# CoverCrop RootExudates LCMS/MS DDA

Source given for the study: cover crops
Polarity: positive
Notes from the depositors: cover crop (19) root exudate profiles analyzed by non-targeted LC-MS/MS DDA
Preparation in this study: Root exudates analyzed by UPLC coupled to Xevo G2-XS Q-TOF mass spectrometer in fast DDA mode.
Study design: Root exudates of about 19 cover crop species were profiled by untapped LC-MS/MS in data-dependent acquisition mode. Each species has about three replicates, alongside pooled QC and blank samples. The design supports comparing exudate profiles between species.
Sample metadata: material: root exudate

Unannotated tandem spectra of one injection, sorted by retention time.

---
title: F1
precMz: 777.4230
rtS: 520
masses: [275.094, 323.177, 345.149, 387.191, 427.230, 490.748, 527.916, 540.993, 587.319, 594.032, 634.895, 645.943, 648.963, 664.441, 676.285, 694.969, 695.950, 713.900, 733.384, 734.147, 768.402, 777.419]
heights: [6, 16, 6, 7, 7, 6, 6, 6, 13, 6, 7, 7, 6, 11, 6, 7, 7, 6, 15, 6, 7, 100]

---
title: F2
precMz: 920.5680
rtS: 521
masses: [133.090, 177.119, 193.121, 223.123, 269.153, 353.226, 443.277, 548.170, 561.278, 578.666, 616.240, 648.165, 668.000, 726.339, 796.708, 862.119, 880.945, 885.482, 903.531, 903.564, 904.549, 920.561]
heights: [22, 5, 4, 5, 11, 5, 4, 5, 7, 6, 9, 4, 5, 4, 5, 7, 4, 4, 12, 15, 14, 100]

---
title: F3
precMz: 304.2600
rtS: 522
masses: [127.062, 143.086, 145.068, 148.110, 157.072, 161.067, 171.111, 175.079, 175.109, 176.119, 193.162, 207.153, 229.156, 235.143, 240.182, 243.080, 263.201, 263.216, 275.178, 287.260, 288.105, 304.260]
heights: [44, 26, 29, 44, 100, 29, 32, 30, 52, 30, 26, 29, 31, 34, 28, 29, 30, 84, 31, 29, 53, 31]

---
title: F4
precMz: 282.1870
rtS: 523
masses: [69.003, 79.054, 97.065, 110.076, 129.073, 157.063, 161.134, 181.108, 185.098, 187.075, 195.073, 224.143, 236.068, 237.128, 238.081, 251.089, 264.225, 265.104, 265.204, 265.258, 266.113, 282.188]
heights: [6, 6, 6, 8, 6, 6, 10, 11, 6, 6, 11, 13, 9, 10, 8, 82, 7, 6, 13, 11, 100, 50]

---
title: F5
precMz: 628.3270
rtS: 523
masses: [140.073, 154.135, 177.019, 224.203, 261.139, 269.143, 275.141, 324.155, 329.145, 330.178, 343.815, 401.206, 401.852, 433.291, 441.171, 483.750, 486.279, 552.944, 567.177, 573.112, 575.816, 606.360]
heights: [100, 45, 32, 35, 45, 35, 35, 35, 30, 36, 39, 30, 43, 65, 30, 30, 33, 62, 54, 48, 38, 35]

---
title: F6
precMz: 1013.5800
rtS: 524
masses: [432.971, 511.245, 524.290, 565.822, 670.405, 746.629, 747.077, 794.979, 810.974, 850.720, 873.416, 883.165, 913.941, 916.841, 930.645, 932.121, 934.502, 948.168, 957.307, 979.547, 1013.587]
heights: [2, 2, 2, 2, 3, 2, 2, 2, 2, 2, 2, 2, 2, 2, 2, 2, 2, 2, 2, 2, 100]

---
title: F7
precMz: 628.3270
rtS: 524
masses: [64.979, 102.065, 114.099, 177.120, 206.164, 209.994, 269.138, 317.161, 327.190, 348.147, 380.119, 412.101, 426.094, 429.128, 474.226, 507.266, 535.665, 558.265, 566.211, 585.371, 588.282, 610.219]
heights: [25, 36, 100, 29, 28, 40, 35, 48, 29, 30, 39, 40, 30, 37, 42, 40, 31, 28, 25, 58, 28, 29]

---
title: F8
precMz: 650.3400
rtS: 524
masses: [137.065, 173.095, 255.127, 285.120, 309.127, 333.170, 337.059, 350.145, 390.256, 395.033, 409.135, 418.099, 442.517, 445.260, 485.587, 491.247, 500.964, 516.951, 570.426, 578.148, 614.308, 620.252]
heights: [53, 53, 53, 78, 44, 44, 69, 47, 51, 49, 51, 44, 44, 47, 49, 44, 49, 89, 47, 100, 49, 49]

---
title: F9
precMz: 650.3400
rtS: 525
masses: [123.083, 198.866, 291.193, 309.138, 344.672, 355.172, 357.172, 367.219, 387.156, 406.102, 410.706, 413.056, 428.181, 435.053, 464.039, 485.752, 487.384, 528.952, 549.679, 562.202, 592.280, 645.712]
heights: [39, 47, 65, 41, 53, 53, 73, 39, 65, 47, 45, 45, 45, 39, 59, 47, 41, 100, 53, 43, 43, 61]

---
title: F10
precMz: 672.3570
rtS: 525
masses: [199.098, 235.144, 323.156, 330.144, 343.127, 344.126, 369.158, 383.414, 391.202, 395.201, 432.368, 450.539, 479.226, 492.263, 569.826, 579.890, 594.279, 617.338, 624.501, 629.384, 650.868, 664.328]
heights: [45, 48, 50, 100, 55, 52, 45, 57, 48, 48, 75, 89, 45, 68, 61, 79, 73, 48, 59, 59, 48, 100]

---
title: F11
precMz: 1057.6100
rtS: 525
masses: [387.048, 429.202, 748.410, 813.487, 857.291, 912.707, 914.165, 915.067, 933.505, 934.916, 948.341, 1037.466, 1038.768]
heights: [39, 46, 33, 39, 44, 33, 44, 37, 59, 33, 35, 100, 35]

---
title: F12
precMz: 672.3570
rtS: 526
masses: [103.019, 123.082, 278.148, 314.164, 319.148, 337.169, 348.193, 353.130, 354.143, 385.082, 401.215, 405.251, 430.227, 433.221, 568.135, 570.491, 590.940, 602.313, 614.361, 647.339, 650.685, 672.366]
heights: [8, 3, 2, 3, 3, 4, 3, 7, 4, 3, 3, 2, 2, 5, 4, 3, 3, 3, 3, 3, 4, 100]

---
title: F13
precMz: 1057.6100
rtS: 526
masses: [272.190, 609.004, 634.253, 637.360, 652.251, 668.288, 729.382, 730.570, 738.437, 739.315, 743.303, 842.608, 873.746, 882.584, 892.762, 903.327, 923.127, 944.752, 976.950, 986.260, 1017.024, 1022.107]
heights: [24, 24, 34, 35, 26, 35, 88, 38, 32, 24, 41, 30, 24, 26, 32, 31, 41, 27, 43, 47, 32, 100]

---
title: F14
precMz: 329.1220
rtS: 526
masses: [78.995, 91.058, 111.057, 135.029, 142.000, 149.005, 159.118, 162.097, 199.074, 199.139, 209.086, 217.094, 225.057, 239.170, 243.186, 244.099, 251.046, 270.101, 270.241, 271.186, 311.190, 312.279]
heights: [49, 31, 41, 46, 35, 28, 30, 35, 36, 52, 43, 45, 29, 79, 49, 31, 34, 45, 33, 100, 59, 35]

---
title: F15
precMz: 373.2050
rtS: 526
masses: [97.102, 133.101, 157.018, 159.010, 203.072, 203.123, 233.142, 236.068, 245.993, 272.197, 288.265, 291.174, 292.091, 296.177, 328.227, 332.164, 333.124, 333.222, 337.207, 355.189, 355.302, 357.197]
heights: [33, 86, 30, 45, 30, 36, 35, 39, 36, 30, 41, 64, 32, 33, 100, 36, 39, 41, 45, 35, 33, 32]

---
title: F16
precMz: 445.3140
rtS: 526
masses: [137.962, 158.918, 174.082, 223.111, 234.115, 235.913, 235.932, 283.178, 292.983, 317.832, 322.134, 322.148, 342.269, 359.177, 363.153, 363.169, 364.168, 365.087, 380.186, 387.345, 389.191, 409.312]
heights: [32, 44, 32, 32, 31, 32, 32, 39, 35, 49, 100, 44, 31, 31, 56, 50, 73, 39, 33, 48, 40, 32]

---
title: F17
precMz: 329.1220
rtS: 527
masses: [81.069, 81.079, 135.114, 135.122, 142.060, 163.125, 200.146, 207.135, 227.101, 238.150, 239.204, 247.147, 248.245, 259.141, 270.225, 285.247, 287.210, 289.185, 294.225, 312.268, 312.330, 314.199]
heights: [32, 49, 40, 41, 25, 38, 33, 83, 41, 32, 25, 28, 28, 29, 36, 38, 48, 30, 43, 100, 29, 87]

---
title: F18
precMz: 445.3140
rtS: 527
masses: [79.057, 84.044, 126.057, 191.100, 199.067, 201.999, 211.054, 217.921, 250.111, 251.169, 261.195, 266.190, 317.963, 318.139, 320.301, 322.140, 323.134, 344.194, 363.178, 364.191, 403.326, 419.363]
heights: [43, 15, 20, 15, 49, 18, 27, 17, 17, 18, 17, 43, 19, 15, 30, 100, 66, 15, 19, 37, 15, 15]

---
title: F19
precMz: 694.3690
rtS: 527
masses: [197.063, 263.846, 274.989, 299.157, 301.140, 304.219, 340.016, 343.138, 344.125, 353.147, 355.155, 408.025, 413.130, 420.665, 507.244, 563.776, 612.468, 612.953, 619.065, 635.357, 654.386, 660.909]
heights: [48, 26, 34, 26, 51, 29, 41, 24, 28, 32, 26, 30, 55, 30, 28, 41, 38, 29, 27, 34, 100, 29]

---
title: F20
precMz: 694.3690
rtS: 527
masses: [131.076, 219.957, 249.118, 300.125, 342.149, 375.221, 411.240, 427.233, 437.053, 468.321, 471.751, 479.203, 539.232, 588.969, 613.229, 616.937, 618.800, 636.376, 656.009, 667.330, 682.380, 694.365]
heights: [24, 14, 19, 14, 15, 17, 17, 14, 34, 14, 16, 17, 18, 17, 14, 14, 14, 17, 14, 24, 20, 100]

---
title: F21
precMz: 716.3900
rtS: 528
masses: [133.086, 221.049, 289.214, 351.122, 358.236, 364.280, 420.155, 421.104, 432.106, 507.076, 518.003, 575.499, 617.246, 630.377, 639.919, 648.691, 671.025, 671.353, 676.104, 682.389, 699.380, 716.397]
heights: [4, 5, 6, 6, 6, 5, 5, 5, 5, 5, 5, 6, 5, 5, 10, 5, 5, 5, 7, 8, 5, 100]

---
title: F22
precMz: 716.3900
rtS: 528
masses: [117.054, 177.124, 258.108, 265.111, 307.193, 401.189, 438.232, 455.094, 462.777, 467.953, 496.742, 498.291, 519.233, 604.843, 610.088, 630.007, 653.001, 662.366, 675.358, 676.957, 690.525, 716.393]
heights: [5, 7, 10, 6, 5, 6, 5, 7, 6, 5, 5, 6, 7, 6, 6, 10, 10, 5, 5, 6, 6, 100]

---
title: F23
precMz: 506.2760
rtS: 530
masses: [196.043, 216.153, 259.132, 263.164, 273.169, 277.039, 291.162, 292.162, 305.185, 319.157, 323.174, 323.194, 333.170, 337.195, 351.181, 352.191, 365.183, 365.201, 365.764, 368.032, 378.263, 397.224]
heights: [6, 6, 13, 12, 6, 6, 100, 9, 15, 52, 8, 9, 8, 11, 97, 19, 11, 20, 6, 6, 7, 8]

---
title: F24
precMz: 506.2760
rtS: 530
masses: [213.088, 259.133, 291.159, 291.173, 305.189, 306.181, 319.154, 319.170, 320.156, 323.176, 323.192, 323.205, 333.162, 337.206, 349.203, 351.179, 352.195, 365.196, 366.195, 383.205, 397.223, 432.260]
heights: [7, 19, 63, 18, 14, 21, 50, 10, 12, 32, 22, 7, 8, 7, 8, 100, 16, 47, 8, 10, 12, 7]

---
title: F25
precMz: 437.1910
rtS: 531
masses: [109.105, 124.049, 136.093, 138.070, 156.034, 191.002, 219.134, 241.120, 265.138, 265.197, 276.057, 301.804, 309.206, 310.191, 327.280, 332.162, 337.149, 355.069, 361.232, 363.245, 367.316, 392.314]
heights: [52, 68, 32, 40, 31, 32, 35, 45, 100, 31, 32, 42, 34, 32, 42, 48, 43, 68, 31, 31, 37, 34]

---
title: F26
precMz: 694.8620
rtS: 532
masses: [149.026, 159.012, 180.149, 249.077, 288.175, 319.230, 323.127, 325.083, 342.991, 351.203, 363.135, 381.900, 386.228, 409.978, 415.212, 417.229, 627.398, 652.423, 658.283, 668.362, 677.344, 681.885]
heights: [38, 42, 45, 40, 36, 42, 60, 38, 38, 38, 55, 45, 40, 45, 45, 43, 75, 42, 83, 100, 42, 43]

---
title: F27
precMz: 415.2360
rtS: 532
masses: [89.065, 145.126, 150.061, 157.113, 173.135, 188.148, 197.106, 259.135, 263.164, 265.159, 291.173, 293.822, 296.258, 303.049, 305.207, 334.841, 351.096, 355.234, 357.139, 375.097, 383.191, 387.212]
heights: [20, 35, 16, 15, 23, 15, 38, 100, 55, 18, 50, 26, 16, 29, 15, 41, 15, 30, 19, 16, 18, 16]

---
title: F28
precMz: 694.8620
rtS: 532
masses: [143.047, 323.181, 380.291, 386.238, 419.041, 439.011, 453.015, 468.288, 496.192, 504.355, 529.175, 533.258, 563.240, 600.689, 605.374, 613.235, 613.914, 614.299, 637.370, 678.282, 678.420, 688.740]
heights: [45, 44, 29, 29, 29, 31, 34, 32, 39, 100, 35, 31, 45, 34, 35, 40, 82, 47, 31, 34, 47, 32]

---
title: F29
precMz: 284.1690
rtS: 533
masses: [107.084, 113.018, 116.989, 129.038, 136.056, 151.057, 152.979, 158.096, 160.949, 168.063, 182.097, 185.136, 198.133, 213.149, 238.169, 240.185, 243.141, 266.188, 268.113, 268.132, 269.104, 284.169]
heights: [21, 64, 23, 23, 42, 24, 21, 34, 35, 22, 23, 24, 78, 34, 22, 27, 36, 37, 59, 29, 31, 100]

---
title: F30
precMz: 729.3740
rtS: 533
masses: [112.964, 172.108, 207.105, 210.119, 263.109, 279.097, 377.952, 395.115, 396.995, 485.265, 514.159, 528.975, 566.758, 568.089, 607.357, 610.367, 638.047, 669.255, 673.812, 688.382, 689.185, 693.297]
heights: [45, 66, 68, 57, 48, 61, 66, 55, 55, 91, 93, 57, 45, 100, 45, 66, 45, 55, 52, 48, 57, 59]

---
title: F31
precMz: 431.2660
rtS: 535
masses: [107.084, 153.018, 162.095, 191.022, 201.056, 209.082, 213.158, 214.951, 247.023, 249.123, 264.126, 295.834, 305.807, 334.079, 349.130, 349.169, 350.042, 350.152, 367.224, 369.190, 393.199, 431.267]
heights: [27, 24, 27, 24, 26, 33, 28, 37, 30, 34, 27, 29, 28, 51, 40, 34, 34, 46, 26, 30, 26, 100]

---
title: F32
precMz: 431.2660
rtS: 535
masses: [162.996, 171.025, 203.183, 210.185, 216.090, 228.059, 245.111, 259.132, 260.105, 269.076, 269.118, 291.173, 293.173, 311.107, 315.202, 325.283, 351.179, 370.238, 372.352, 391.176, 399.147, 431.268]
heights: [21, 18, 23, 16, 58, 18, 25, 24, 17, 18, 24, 72, 18, 23, 18, 24, 42, 20, 18, 18, 17, 100]

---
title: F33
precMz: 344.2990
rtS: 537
masses: [78.985, 80.049, 95.082, 107.095, 138.090, 174.064, 179.082, 208.127, 223.101, 231.106, 235.104, 237.140, 242.107, 267.163, 275.166, 283.270, 302.172, 303.156, 303.177, 303.259, 305.202, 326.310]
heights: [27, 15, 14, 21, 15, 14, 21, 31, 24, 32, 15, 53, 20, 14, 18, 18, 17, 15, 100, 16, 14, 27]

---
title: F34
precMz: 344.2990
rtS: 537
masses: [93.968, 111.024, 130.069, 143.052, 159.116, 172.046, 220.955, 224.904, 228.169, 238.137, 256.168, 257.182, 258.025, 263.106, 273.971, 287.172, 288.200, 303.169, 303.193, 317.168, 327.302, 344.294]
heights: [53, 19, 28, 17, 19, 19, 21, 25, 20, 19, 17, 19, 17, 21, 23, 30, 21, 100, 44, 40, 30, 54]

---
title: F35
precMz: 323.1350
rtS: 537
masses: [79.062, 107.053, 118.925, 125.042, 149.056, 169.061, 180.075, 217.867, 222.088, 222.114, 222.155, 229.066, 247.167, 249.080, 259.157, 282.199, 282.208, 283.262, 297.167, 305.272, 306.231, 307.929]
heights: [80, 65, 72, 60, 75, 72, 92, 100, 92, 65, 78, 100, 92, 72, 92, 78, 87, 63, 75, 88, 85, 97]

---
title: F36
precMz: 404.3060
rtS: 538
masses: [69.075, 148.046, 149.032, 191.186, 204.156, 237.156, 261.158, 283.248, 283.268, 284.267, 305.206, 306.995, 323.162, 323.169, 346.245, 363.191, 363.208, 363.250, 364.224, 376.196, 386.328, 404.308]
heights: [7, 9, 7, 15, 6, 6, 12, 17, 100, 23, 6, 7, 18, 50, 8, 8, 6, 13, 6, 6, 7, 13]

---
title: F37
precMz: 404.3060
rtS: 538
masses: [123.079, 123.114, 192.067, 198.953, 233.235, 240.153, 261.050, 274.250, 276.136, 280.162, 281.125, 282.147, 283.260, 284.266, 299.170, 323.161, 323.221, 323.323, 340.256, 344.270, 346.230, 362.234]
heights: [7, 8, 7, 14, 6, 9, 7, 8, 7, 6, 6, 7, 61, 8, 6, 100, 10, 7, 6, 16, 7, 7]

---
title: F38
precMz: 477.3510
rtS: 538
masses: [235.149, 235.180, 242.252, 244.929, 260.133, 275.165, 278.185, 278.211, 294.203, 296.150, 305.137, 325.160, 333.083, 350.214, 395.389, 416.282, 417.359, 419.221, 437.312, 438.231, 460.223, 477.356]
heights: [11, 14, 15, 11, 15, 12, 100, 11, 12, 11, 12, 20, 17, 19, 14, 15, 41, 11, 24, 11, 22, 38]

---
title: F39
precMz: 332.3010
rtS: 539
masses: [58.067, 91.055, 92.056, 240.269, 241.273, 291.186]
heights: [2, 71, 3, 100, 11, 3]

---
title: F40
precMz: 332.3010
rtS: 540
masses: [58.062, 58.068, 91.055, 92.056, 136.116, 240.268, 241.273, 314.289]
heights: [1, 2, 89, 2, 1, 100, 11, 2]

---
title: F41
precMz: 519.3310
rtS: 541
masses: [205.120, 229.059, 264.115, 284.141, 290.145, 290.160, 291.188, 302.216, 345.117, 363.191, 388.193, 390.243, 392.165, 432.882, 434.780, 438.118, 459.306, 460.234, 478.225, 479.244, 502.024]
heights: [46, 100, 40, 40, 46, 72, 46, 36, 56, 42, 38, 42, 60, 44, 36, 56, 50, 70, 52, 36, 62]

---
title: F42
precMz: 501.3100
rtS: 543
masses: [117.096, 206.048, 210.921, 210.938, 223.108, 241.113, 286.166, 289.156, 296.297, 297.301, 297.319, 341.371, 361.126, 363.343, 367.153, 379.101, 379.113, 379.129, 452.368, 460.167, 484.339, 501.313]
heights: [5, 100, 12, 9, 4, 4, 6, 5, 91, 21, 5, 4, 5, 28, 5, 16, 13, 5, 4, 6, 5, 10]

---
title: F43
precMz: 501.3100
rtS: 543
masses: [80.952, 145.092, 206.045, 227.101, 276.867, 295.122, 296.290, 296.306, 297.298, 352.188, 363.334, 364.338, 367.157, 377.147, 379.113, 379.266, 419.081, 419.105, 419.142, 420.103, 461.256, 483.800]
heights: [4, 5, 80, 4, 5, 5, 30, 24, 12, 6, 30, 4, 5, 7, 100, 7, 9, 9, 8, 6, 5, 6]

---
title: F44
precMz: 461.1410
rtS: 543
masses: [129.944, 151.089, 168.800, 192.951, 210.921, 213.123, 217.162, 221.096, 222.147, 235.136, 236.239, 238.977, 253.909, 257.098, 292.823, 331.235, 343.131, 379.108, 380.095, 380.116, 397.206, 442.161]
heights: [7, 8, 5, 5, 100, 5, 5, 5, 8, 6, 5, 5, 5, 5, 5, 6, 6, 70, 9, 5, 6, 5]

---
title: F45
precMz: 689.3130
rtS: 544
masses: [206.971, 276.159, 338.175, 339.185, 357.176, 361.143, 367.157, 368.159, 377.235, 393.866, 466.355, 513.246, 521.128, 547.282, 559.271, 602.983, 603.969, 618.918, 619.304, 625.082, 676.210, 689.320]
heights: [6, 9, 6, 6, 13, 18, 100, 22, 6, 16, 9, 7, 7, 6, 6, 11, 6, 16, 9, 7, 6, 58]

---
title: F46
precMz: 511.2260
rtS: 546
masses: [91.053, 181.145, 205.099, 247.135, 254.157, 311.149, 311.197, 316.181, 318.256, 324.194, 329.846, 367.161, 397.025, 402.012, 402.192, 410.467, 443.178, 465.280, 471.190, 471.300, 493.325, 494.435]
heights: [40, 54, 30, 30, 48, 29, 44, 32, 46, 52, 33, 48, 100, 35, 30, 38, 38, 51, 36, 38, 44, 41]

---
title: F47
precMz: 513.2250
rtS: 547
masses: [140.067, 180.025, 186.955, 195.109, 230.981, 238.154, 250.122, 264.153, 266.156, 268.109, 308.836, 329.141, 381.209, 391.147, 403.322, 405.230, 409.279, 425.231, 427.179, 448.214, 448.739, 473.313]
heights: [26, 27, 24, 26, 38, 26, 26, 45, 27, 28, 100, 26, 24, 34, 45, 35, 24, 31, 26, 27, 49, 30]

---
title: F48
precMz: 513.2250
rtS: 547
masses: [125.095, 180.114, 212.099, 222.150, 248.150, 269.149, 302.064, 308.142, 345.166, 347.047, 349.117, 379.145, 389.092, 390.178, 412.154, 414.796, 432.328, 435.058, 449.100, 473.270, 473.322, 496.382]
heights: [69, 65, 83, 69, 97, 76, 100, 69, 65, 83, 72, 93, 65, 69, 83, 97, 72, 86, 79, 86, 72, 86]

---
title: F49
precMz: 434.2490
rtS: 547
masses: [114.997, 129.092, 135.081, 140.971, 163.123, 191.149, 205.120, 219.134, 233.147, 242.018, 244.054, 247.138, 251.161, 251.168, 252.174, 279.163, 283.186, 283.198, 293.180, 294.191, 393.234, 394.244]
heights: [9, 7, 6, 6, 6, 10, 8, 38, 8, 5, 6, 28, 18, 7, 12, 100, 6, 6, 12, 8, 17, 8]

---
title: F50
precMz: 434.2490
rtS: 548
masses: [97.105, 140.070, 191.146, 201.122, 219.141, 220.140, 236.179, 247.141, 251.162, 251.171, 265.173, 279.159, 283.198, 297.220, 312.188, 325.205, 335.824, 344.226, 358.229, 372.242, 393.217, 394.178]
heights: [7, 6, 22, 6, 43, 7, 7, 18, 43, 21, 7, 100, 10, 6, 11, 8, 11, 19, 7, 6, 15, 7]

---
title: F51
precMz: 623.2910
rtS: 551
masses: [136.053, 265.112, 301.216, 303.139, 307.160, 337.163, 340.872, 391.250, 423.101, 449.699, 479.203, 491.050, 515.396, 523.596, 542.951, 577.075, 580.793, 582.014, 582.183, 587.349, 623.297]
heights: [6, 6, 8, 5, 8, 7, 10, 11, 7, 8, 9, 6, 7, 5, 12, 9, 6, 5, 7, 6, 100]

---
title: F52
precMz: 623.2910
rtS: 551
masses: [164.110, 187.102, 256.900, 267.150, 268.939, 286.216, 295.930, 308.163, 319.241, 320.092, 321.233, 328.255, 428.667, 440.145, 492.266, 509.102, 521.109, 524.998, 583.031, 605.259, 605.296, 605.399]
heights: [88, 73, 81, 69, 69, 92, 85, 69, 96, 88, 77, 81, 77, 81, 77, 81, 77, 96, 92, 77, 92, 100]

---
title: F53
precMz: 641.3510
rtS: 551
masses: [289.166, 365.142, 375.241, 402.175, 422.027, 439.247, 452.902, 527.126, 528.177, 564.114, 576.333, 601.022, 601.100]
heights: [100, 35, 98, 44, 40, 50, 37, 46, 37, 58, 37, 35, 40]

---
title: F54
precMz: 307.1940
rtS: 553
masses: [83.089, 98.983, 111.044, 133.105, 181.103, 184.886, 200.999, 203.158, 210.152, 225.085, 228.106, 245.128, 248.070, 248.144, 249.137, 266.159, 275.092, 279.092, 290.103, 290.116, 290.264, 293.215]
heights: [14, 25, 17, 14, 16, 26, 17, 14, 35, 26, 40, 16, 16, 18, 16, 17, 36, 17, 37, 100, 21, 27]

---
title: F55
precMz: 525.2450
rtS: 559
masses: [110.035, 123.044, 139.074, 151.073, 183.182, 210.077, 210.089, 210.100, 211.081, 238.126, 239.120, 248.067, 259.216, 267.197, 309.128, 311.150, 331.241, 357.145, 405.263, 425.212, 425.307, 485.351]
heights: [100, 51, 15, 20, 15, 59, 99, 61, 15, 20, 20, 17, 22, 17, 89, 61, 22, 18, 18, 21, 22, 21]

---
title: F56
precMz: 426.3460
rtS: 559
masses: [67.054, 115.074, 115.108, 135.081, 152.070, 179.102, 180.138, 242.005, 281.195, 295.047, 296.906, 317.316, 322.311, 323.186, 323.315, 324.320, 324.328, 325.167, 339.171, 358.141, 381.181, 385.188]
heights: [5, 4, 3, 3, 5, 3, 3, 4, 3, 3, 7, 4, 15, 5, 100, 18, 7, 4, 4, 4, 4, 4]

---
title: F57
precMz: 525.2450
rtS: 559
masses: [110.035, 110.043, 123.037, 123.042, 138.071, 210.087, 211.084, 211.094, 224.116, 235.028, 238.117, 293.245, 309.142, 311.138, 311.156, 337.167, 369.244, 410.841, 424.965, 425.212, 485.162, 489.244]
heights: [21, 9, 6, 7, 17, 100, 18, 22, 7, 8, 35, 7, 12, 13, 25, 8, 8, 10, 8, 8, 7, 7]

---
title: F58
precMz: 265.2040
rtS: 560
masses: [81.071, 93.073, 95.089, 101.952, 112.110, 118.074, 126.086, 133.918, 148.072, 149.029, 164.165, 165.112, 207.078, 215.089, 221.112, 222.123, 223.133, 236.135, 236.157, 237.112, 249.209, 250.079]
heights: [25, 44, 24, 46, 35, 24, 27, 46, 25, 29, 26, 33, 51, 31, 100, 42, 89, 64, 58, 38, 24, 40]

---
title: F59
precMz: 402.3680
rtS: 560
masses: [81.068, 102.096, 114.988, 145.100, 199.073, 224.106, 263.143, 265.251, 301.164, 315.127, 320.254, 340.358, 340.375, 341.363, 361.163, 362.198, 363.206, 384.376]
heights: [6, 6, 5, 6, 6, 12, 6, 14, 6, 5, 5, 100, 14, 7, 5, 5, 5, 12]

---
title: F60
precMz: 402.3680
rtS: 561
masses: [88.074, 102.095, 131.006, 132.994, 150.107, 183.033, 183.064, 193.130, 238.101, 239.092, 278.189, 314.891, 321.215, 340.359, 340.375, 341.349, 341.366, 362.271, 371.218, 384.287, 394.903, 402.366]
heights: [8, 11, 10, 36, 8, 13, 8, 29, 9, 8, 8, 10, 10, 100, 47, 27, 32, 9, 10, 9, 8, 14]

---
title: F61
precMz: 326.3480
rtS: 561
masses: [186.222, 187.226, 286.216]
heights: [100, 11, 13]

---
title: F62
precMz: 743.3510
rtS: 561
masses: [89.059, 216.121, 257.922, 266.896, 439.247, 459.086, 483.163, 542.076, 560.315, 569.299, 599.009, 657.371, 661.010, 661.075, 683.331, 683.362, 684.365, 695.204, 703.188, 703.274, 724.042, 737.845]
heights: [41, 51, 39, 69, 41, 82, 100, 53, 41, 51, 59, 59, 43, 45, 59, 82, 65, 51, 49, 49, 49, 41]

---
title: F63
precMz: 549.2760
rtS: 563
masses: [89.061, 149.059, 215.993, 236.998, 249.200, 262.194, 281.182, 312.195, 319.217, 331.211, 341.143, 345.274, 360.245, 392.141, 397.185, 434.252, 449.070, 468.376, 508.267, 509.318, 531.237, 535.278]
heights: [52, 35, 35, 46, 92, 40, 37, 44, 38, 38, 38, 42, 38, 100, 37, 46, 42, 37, 37, 50, 38, 44]
